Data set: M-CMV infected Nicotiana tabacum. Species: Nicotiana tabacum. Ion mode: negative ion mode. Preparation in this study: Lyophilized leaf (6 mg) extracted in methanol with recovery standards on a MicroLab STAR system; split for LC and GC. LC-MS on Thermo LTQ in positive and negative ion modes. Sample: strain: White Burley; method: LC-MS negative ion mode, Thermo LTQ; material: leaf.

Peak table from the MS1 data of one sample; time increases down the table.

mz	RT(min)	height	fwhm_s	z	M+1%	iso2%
234.1	1.36	2.3e3	2	-	-	-
509.1	1.36	2.2e3	1	1	28	23
260.9	1.36	1.7e3	2	1	27	-
342.1	1.36	1.3e3	6	-	-	-
299.1	1.36	6.9e2	6	-	-	-
433.3	1.36	6.4e2	2	-	-	-
287.0	1.36	5.9e2	3	-	-	-
326.9	1.37	2.7e3	2	-	-	-
643.3	1.37	1.5e3	2	1	37	-
304.9	1.37	1.4e3	4	-	-	-
525.1	1.37	1.4e3	2	-	-	-
315.2	1.37	1.3e3	2	-	-	-
303.1	1.37	1.0e3	2	-	-	-
769.2	1.37	8.2e2	2	1	28	-
286.2	1.37	6.8e2	2	-	-	-
399.2	1.38	2.8e3	1	1	29	22
415.2	1.38	1.1e3	2	1	22	-
533.3	1.38	8.5e2	2	-	-	-
304.3	1.38	8.2e2	4	-	-	-
273.1	1.38	5.8e2	5	-	-	-
192.1	1.38	2.2e3	5	-	-	-
267.0	1.38	1.7e3	2	-	-	-
309.1	1.38	1.2e3	2	-	-	-
423.3	1.38	6.9e2	3	-	-	-
481.3	1.38	6.8e2	2	-	-	-
344.1	1.39	3.8e3	1	1	36	-
205.1	1.39	2.7e3	3	-	-	-
236.2	1.39	2.5e3	2	-	-	-
250.9	1.39	1.4e3	3	-	-	-
419.2	1.39	1.4e3	3	1	24	-
194.1	1.39	9.9e2	4	-	-	-
206.1	1.39	9.0e2	3	-	-	-
319.5	1.39	7.8e2	2	-	-	-
381.2	1.39	6.6e2	2	-	-	-
265.1	1.39	5.9e2	3	-	-	-
220.1	1.40	2.0e3	4	-	-	-
249.1	1.40	2.0e3	3	-	-	-
242.1	1.40	1.4e3	1	-	-	-
216.1	1.40	6.7e2	3	-	-	-
341.1	1.41	3.4e3	2	-	-	-
301.2	1.41	6.9e2	7	-	-	-
727.2	1.41	6.7e2	2	-	-	-
355.1	1.42	3.3e3	2	1	29	-
192.9	1.42	2.8e3	53	-	-	-
323.2	1.42	1.7e3	3	1	33	-
96.2	1.42	1.6e3	7	-	-	-
359.1	1.42	6.6e2	2	-	-	-
437.1	1.43	3.3e3	2	-	-	-
235.0	1.43	1.4e3	2	-	-	-
240.1	1.43	1.0e3	2	-	-	-
302.1	1.43	9.6e2	2	-	-	-
461.9	1.43	6.3e2	3	-	-	-
258.1	1.43	5.4e2	3	-	-	-
280.5	1.43	1.7e3	3	-	-	-
421.1	1.44	4.3e3	2	1	26	-
293.1	1.44	2.4e3	4	-	-	-
210.1	1.44	1.9e3	2	-	-	-
140.1	1.44	7.5e2	15	-	-	-
383.1	1.44	6.3e2	2	-	-	-
386.0	1.45	2.0e3	2	-	-	-
459.4	1.45	1.1e3	1	1	43	-
445.2	1.45	9.1e2	3	-	-	-
387.1	1.45	9.0e2	4	-	-	-
402.0	1.45	6.4e2	3	-	-	-
384.1	1.45	5.6e2	5	-	-	-
497.3	1.45	5.2e2	3	-	-	-
343.1	1.46	3.6e3	2	1	17	-
665.1	1.46	8.0e2	3	1	31	-
271.0	1.46	5.7e2	2	-	-	-
277.1	1.47	8.1e2	7	-	-	-
325.2	1.47	7.8e2	2	-	-	-
351.0	1.47	7.4e2	8	-	-	-
253.1	1.47	5.7e2	3	-	-	-
353.0	1.48	1.4e3	2	-	-	-
222.1	1.48	9.2e2	3	-	-	-
280.1	1.49	1.2e3	3	-	-	-
293.1	1.50	2.8e3	2	1	18	-
242.1	1.50	1.4e3	4	-	-	-
500.1	1.50	9.2e2	3	-	-	-
278.4	1.50	6.2e2	12	-	-	-
245.0	1.51	3.5e3	2	-	-	-
236.7	1.51	2.3e3	39	-	-	-
515.3	1.51	1.4e3	2	1	38	-
335.2	1.51	8.4e2	3	-	-	-
228.0	1.52	1.8e3	3	-	-	-
323.2	1.52	9.0e2	3	-	-	-
296.2	1.52	5.9e2	3	-	-	-
383.2	1.52	5.7e2	7	-	-	-
267.1	1.53	1.6e3	2	-	-	-
444.3	1.53	6.8e2	4	-	-	-
358.2	1.53	6.5e2	3	-	-	-
501.2	1.53	4.3e3	2	1	24	10
250.3	1.53	1.8e3	19	-	-	-
367.1	1.53	1.6e3	2	-	-	-
357.2	1.53	5.5e2	4	-	-	-
372.1	1.53	5.3e2	3	-	-	-
257.2	1.54	7.1e2	12	-	-	-
274.1	1.54	6.3e2	3	-	-	-
463.2	1.54	5.1e2	5	-	-	-
343.2	1.55	1.5e3	3	-	-	-
382.3	1.55	1.0e3	3	-	-	-
359.1	1.55	6.7e2	3	-	-	-
419.3	1.56	2.6e3	3	-	-	-
727.3	1.56	1.7e3	2	-	-	-
251.1	1.56	1.5e3	3	-	-	-
279.4	1.56	5.8e2	4	-	-	-
222.2	1.57	1.4e3	12	-	-	-
224.0	1.57	1.2e3	3	-	-	-
559.1	1.57	6.4e2	3	-	-	-
423.3	1.57	6.1e2	7	-	-	-
484.8	1.57	5.6e2	3	-	-	-
302.3	1.57	5.3e2	4	-	-	-
407.3	1.57	5.2e2	6	-	-	-
138.1	1.58	4.9e3	3	-	-	-
430.9	1.58	2.8e3	2	-	-	-
469.2	1.58	7.3e2	3	-	-	-
559.4	1.58	6.3e2	4	-	-	-
971.5	1.58	1.5e3	2	-	-	-
827.1	1.58	8.9e2	2	1	54	-
454.2	1.58	7.0e2	3	-	-	-
350.3	1.58	5.3e2	4	-	-	-
327.2	1.58	5.2e2	5	-	-	-
204.1	1.59	1.3e3	2	-	-	-
355.2	1.59	1.0e3	2	-	-	-
160.3	1.59	8.5e2	5	-	-	-
314.1	1.59	5.3e2	2	-	-	-
170.1	1.60	4.8e3	2	-	-	-
269.0	1.60	3.6e3	2	1	23	-
427.8	1.60	1.9e3	3	-	-	-
181.1	1.60	1.7e3	3	-	-	-
172.1	1.60	1.7e3	3	-	-	-
268.3	1.60	1.6e3	2	-	-	-
437.2	1.60	1.5e3	2	-	-	-
305.0	1.60	1.0e3	2	-	-	-
363.1	1.60	8.5e2	2	-	-	-
234.1	1.60	5.5e2	4	-	-	-
175.1	1.61	3.1e3	2	-	-	-
377.0	1.61	2.7e3	2	1	17	-
217.1	1.61	2.0e3	3	-	-	-
176.2	1.61	9.4e2	7	-	-	-
421.2	1.62	3.3e3	2	1	31	-
373.0	1.62	1.7e3	2	-	-	-
416.7	1.62	1.7e3	3	1	20	-
335.1	1.62	1.0e3	2	-	-	-
420.4	1.62	7.0e2	2	-	-	-
380.2	1.62	1.5e3	2	1	30	-
290.1	1.62	1.5e3	2	-	-	-
252.8	1.62	6.6e2	3	-	-	-
417.1	1.62	6.1e2	4	-	-	-
666.3	1.63	1.9e3	3	1	27	-
263.1	1.63	1.7e3	3	-	-	-
325.2	1.63	1.4e3	2	-	-	-
298.2	1.63	6.9e2	2	-	-	-
393.0	1.63	6.7e2	4	-	-	-
229.0	1.64	2.2e3	3	-	-	-
110.2	1.64	7.8e2	6	-	-	-
345.1	1.64	6.9e2	5	-	-	-
337.3	1.64	6.7e2	4	-	-	-
424.2	1.65	8.3e2	3	1	44	-
468.2	1.65	5.3e2	3	-	-	-
419.1	1.66	1.1e3	3	-	-	-
356.1	1.66	8.5e2	2	-	-	-
371.1	1.66	5.1e2	3	-	-	-
420.3	1.67	7.8e2	5	-	-	-
309.0	1.67	4.8e3	2	1	15	-
353.0	1.67	1.5e3	3	-	-	-
266.1	1.67	1.5e3	3	-	-	-
154.0	1.67	1.4e3	3	-	-	-
377.1	1.67	1.2e3	3	-	-	-
267.1	1.67	7.5e2	5	-	-	-
505.3	1.67	5.4e2	3	-	-	-
196.1	1.68	5.8e2	5	-	-	-
989.2	1.68	5.3e2	3	-	-	-
369.2	1.69	2.5e3	3	-	-	-
300.9	1.69	1.4e3	2	-	-	-
452.2	1.69	5.1e2	3	-	-	-
384.2	1.70	1.7e3	3	-	-	-
433.2	1.70	1.6e3	2	1	30	-
244.1	1.70	1.1e3	6	-	-	-
304.2	1.70	1.0e3	3	-	-	-
361.2	1.70	7.1e2	2	-	-	-
367.2	1.71	3.2e3	3	1	37	-
251.2	1.71	2.3e3	3	-	-	-
393.1	1.71	2.2e3	2	1	19	20
529.1	1.71	8.7e2	3	-	-	-
366.4	1.71	6.8e2	4	-	-	-
328.1	1.72	3.0e3	2	-	-	-
307.0	1.72	2.5e3	2	-	-	-
355.0	1.72	2.1e3	2	-	-	-
352.2	1.72	1.0e3	3	-	-	-
392.4	1.72	6.0e2	4	-	-	-
376.0	1.72	5.4e2	2	-	-	-
100.0	1.73	2.6e3	244	-	-	-
201.1	1.73	2.4e3	2	-	-	-
351.1	1.73	1.8e3	3	-	-	-
190.2	1.73	1.0e3	14	-	-	-
243.1	1.73	2.1e3	2	-	-	-
246.1	1.73	1.3e3	2	-	-	-
272.2	1.73	6.8e2	3	-	-	-
230.9	1.74	3.4e3	2	-	-	-
301.1	1.74	3.1e3	2	1	26	-
217.1	1.74	2.9e3	2	-	-	-
429.2	1.74	1.7e3	2	-	-	-
333.2	1.74	7.5e2	5	-	-	-
435.4	1.74	5.9e2	2	1	43	-
372.2	1.75	4.2e3	2	-	-	-
96.3	1.75	2.3e3	3	-	-	-
425.2	1.75	5.6e2	4	-	-	-
178.1	1.76	4.8e3	2	-	-	-
403.2	1.76	1.1e3	2	-	-	-
337.2	1.76	1.1e3	3	-	-	-
435.1	1.76	7.9e2	4	1	32	-
385.0	1.77	2.6e3	2	-	-	-
447.3	1.77	1.7e3	2	-	-	-
402.3	1.77	5.8e2	5	-	-	-
290.1	1.77	5.6e2	5	-	-	-
263.0	1.78	3.6e3	4	-	-	-
343.2	1.78	1.6e3	2	-	-	-
236.1	1.78	9.0e2	23	-	-	-
379.1	1.78	7.9e2	3	-	-	-
296.2	1.78	5.7e2	13	-	-	-
335.1	1.79	7.6e2	3	-	-	-
247.1	1.79	6.9e2	5	-	-	-
369.1	1.79	5.5e2	5	-	-	-
318.5	1.80	1.4e3	11	-	-	-
306.4	1.80	1.4e3	4	-	-	-
361.2	1.80	1.2e3	2	-	-	-
262.1	1.80	1.2e3	4	-	-	-
314.0	1.80	9.8e2	2	-	-	-
370.1	1.80	8.1e2	2	-	-	-
363.2	1.80	7.1e2	3	-	-	-
414.1	1.80	5.1e2	4	-	-	-
317.2	1.81	3.5e3	3	-	-	-
291.1	1.81	7.4e2	3	-	-	-
388.8	1.81	6.1e2	13	-	-	-
342.3	1.81	5.9e2	6	-	-	-
88.2	1.82	4.0e3	50	-	-	-
287.1	1.82	2.5e3	2	1	20	-
96.1	1.83	1.2e3	4	-	-	-
429.1	1.84	6.7e2	4	-	-	-
387.2	1.84	5.9e2	5	-	-	-
311.3	1.86	1.5e3	5	1	27	-
381.1	1.86	1.3e3	2	-	-	-
196.0	1.86	6.4e2	3	-	-	-
371.1	1.86	5.7e2	7	-	-	-
155.1	1.87	2.3e3	3	-	-	-
311.1	1.87	2.1e3	3	1	19	-
295.1	1.87	1.1e3	3	-	-	-
377.2	1.87	5.2e2	4	-	-	-
504.3	1.88	4.5e3	2	1	11	-
232.1	1.88	2.5e3	10	-	-	-
285.0	1.88	2.1e3	3	-	-	-
329.1	1.88	1.9e3	3	1	23	-
509.1	1.88	1.7e3	3	1	29	-
361.2	1.88	7.5e2	3	-	-	-
132.2	1.89	2.7e3	9	-	-	-
345.1	1.89	1.3e3	4	-	-	-
405.1	1.89	1.1e3	3	-	-	-
304.1	1.89	7.1e2	4	-	-	-
403.2	1.89	1.6e3	3	1	30	-
433.2	1.90	2.2e3	3	1	21	-
347.3	1.90	6.6e2	3	-	-	-
279.1	1.91	3.1e3	3	1	17	-
315.1	1.91	2.0e3	2	1	28	-
452.1	1.91	1.7e3	2	1	23	-
244.1	1.91	1.6e3	2	-	-	-
385.3	1.91	1.1e3	3	-	-	-
451.1	1.91	9.7e2	3	-	-	-
346.2	1.91	6.7e2	2	-	-	-
386.3	1.91	6.5e2	4	-	-	-
365.3	1.91	6.2e2	4	-	-	-
445.4	1.91	5.5e2	5	-	-	-
358.1	1.92	3.2e3	2	-	-	-
256.2	1.92	2.8e3	3	-	-	-
231.1	1.92	2.6e3	2	-	-	-
230.1	1.92	2.4e3	2	-	-	-
218.0	1.92	2.2e3	3	-	-	-
229.1	1.92	1.9e3	2	-	-	-
359.2	1.92	1.5e3	2	1	27	-
240.1	1.92	1.5e3	2	-	-	-
289.1	1.92	1.4e3	2	-	-	-
242.1	1.92	1.3e3	4	-	-	-
382.3	1.92	1.3e3	2	-	-	-
217.0	1.92	1.2e3	3	-	-	-
385.1	1.92	1.2e3	4	-	-	-
383.3	1.92	1.1e3	2	-	-	-
228.1	1.92	1.1e3	4	-	-	-
384.3	1.92	1.0e3	2	-	-	-
274.2	1.92	9.7e2	3	-	-	-
357.2	1.92	9.5e2	2	-	-	-
365.1	1.92	9.5e2	3	-	-	-
259.1	1.92	8.8e2	3	-	-	-
443.0	1.92	7.5e2	2	1	39	-
352.2	1.92	6.8e2	2	-	-	-
290.0	1.92	6.5e2	2	-	-	-
399.2	1.92	6.5e2	2	-	-	-
216.0	1.92	6.1e2	2	-	-	-
416.3	1.92	6.1e2	1	-	-	-
341.2	1.92	6.0e2	4	-	-	-
351.2	1.92	5.6e2	2	-	-	-
714.4	1.92	5.5e2	3	1	55	-
354.6	1.92	1.2e3	4	-	-	-
257.1	1.92	1.1e3	4	-	-	-
215.1	1.92	1.0e3	6	-	-	-
323.3	1.92	8.2e2	4	-	-	-
381.2	1.92	7.4e2	2	-	-	-
245.1	1.93	1.3e3	3	-	-	-
333.1	1.93	1.0e3	3	-	-	-
270.1	1.94	4.6e3	2	1	21	-
449.3	1.94	6.5e2	3	-	-	-
222.2	1.95	2.3e3	3	-	-	-
258.2	1.95	1.9e3	3	-	-	-
243.1	1.95	1.8e3	5	-	-	-
236.0	1.95	1.4e3	4	-	-	-
192.2	1.95	1.2e3	7	-	-	-
326.1	1.95	1.0e3	3	-	-	-
208.0	1.95	9.9e2	3	-	-	-
248.1	1.95	8.8e2	4	-	-	-
551.2	1.95	5.7e2	5	-	-	-
247.1	1.96	2.1e3	3	-	-	-
424.1	1.96	6.9e2	3	-	-	-
515.2	1.97	1.6e3	4	1	27	-
265.1	1.97	2.3e3	4	-	-	-
335.2	1.97	1.0e3	2	-	-	-
419.2	1.97	7.0e2	2	1	33	-
331.1	1.98	1.8e3	2	-	-	-
266.1	1.98	1.1e3	3	-	-	-
160.2	1.99	9.8e2	14	-	-	-
399.2	1.99	6.2e2	3	-	-	-
317.9	2.00	7.6e2	2	-	-	-
505.2	2.00	6.2e2	3	-	-	-
421.1	2.00	5.1e2	3	-	-	-
201.0	2.01	1.8e3	3	-	-	-
278.2	2.01	1.5e3	3	-	-	-
398.3	2.01	6.9e2	3	-	-	-
431.3	2.01	5.7e2	7	-	-	-
401.1	2.02	1.3e3	3	1	22	-
481.3	2.02	1.2e3	3	1	51	-
324.1	2.02	7.6e2	3	-	-	-
325.1	2.02	5.3e2	5	-	-	-
111.3	2.03	3.8e3	2	-	-	-
436.3	2.03	1.4e3	2	1	26	-
359.1	2.03	8.0e2	2	-	-	-
275.1	2.03	6.8e2	3	-	-	-
251.1	2.03	1.6e3	4	-	-	-
345.2	2.03	1.3e3	2	-	-	-
586.4	2.03	7.1e2	3	-	-	-
511.1	2.03	6.1e2	3	-	-	-
445.3	2.03	5.2e2	4	-	-	-
90.3	2.04	2.5e3	12	-	-	-
287.2	2.04	7.5e2	4	-	-	-
319.3	2.05	8.1e2	6	-	-	-
504.2	2.06	1.3e3	2	-	-	-
236.2	2.06	1.3e3	3	-	-	-
247.1	2.06	1.1e3	3	-	-	-
407.2	2.06	8.3e2	3	1	42	-
454.0	2.06	7.9e2	5	-	-	-
489.1	2.06	6.4e2	3	-	-	-
410.1	2.06	5.6e2	4	-	-	-
453.1	2.06	5.2e2	2	-	-	-
234.1	2.06	5.2e2	5	-	-	-
382.2	2.07	2.6e3	3	-	-	-
449.2	2.07	2.1e3	3	-	-	-
286.3	2.07	9.4e2	3	-	-	-
292.1	2.07	6.8e2	4	-	-	-
156.1	2.07	6.5e2	4	-	-	-
353.1	2.07	5.6e2	7	-	-	-
317.3	2.07	5.3e2	7	-	-	-
224.1	2.08	1.2e3	3	-	-	-
411.2	2.08	1.6e3	2	-	-	-
499.1	2.08	6.1e2	6	1	47	-
305.2	2.08	5.4e2	6	-	-	-
648.2	2.09	7.7e2	4	-	-	-
366.1	2.09	5.3e2	3	-	-	-
144.2	2.10	1.9e3	73	-	-	-
338.2	2.10	5.3e2	3	-	-	-
182.0	2.11	2.9e3	3	-	-	-
289.1	2.11	2.2e3	2	-	-	-
96.3	2.11	2.1e3	4	-	-	-
266.0	2.11	1.3e3	3	-	-	-
359.1	2.11	8.9e2	4	1	34	-
337.2	2.11	8.6e2	4	-	-	-
544.0	2.11	8.2e2	2	-	-	-
451.5	2.11	5.5e2	3	-	-	-
693.3	2.11	5.4e2	3	1	44	-
688.1	2.11	5.4e2	2	-	-	-
335.1	2.11	5.3e2	5	-	-	-
267.9	2.12	7.0e2	4	-	-	-
401.2	2.14	1.3e3	3	1	36	-
267.1	2.14	8.1e2	6	-	-	-
595.3	2.14	6.7e2	2	-	-	-
288.2	2.14	5.6e2	10	-	-	-
188.1	2.14	2.4e3	2	-	-	-
367.2	2.14	1.4e3	3	1	30	-
189.1	2.14	9.1e2	3	-	-	-
509.2	2.14	8.3e2	2	1	43	23
491.3	2.14	5.2e2	3	-	-	-
529.3	2.15	3.0e3	2	1	23	10
349.2	2.15	1.6e3	2	-	-	-
259.1	2.15	1.4e3	4	-	-	-
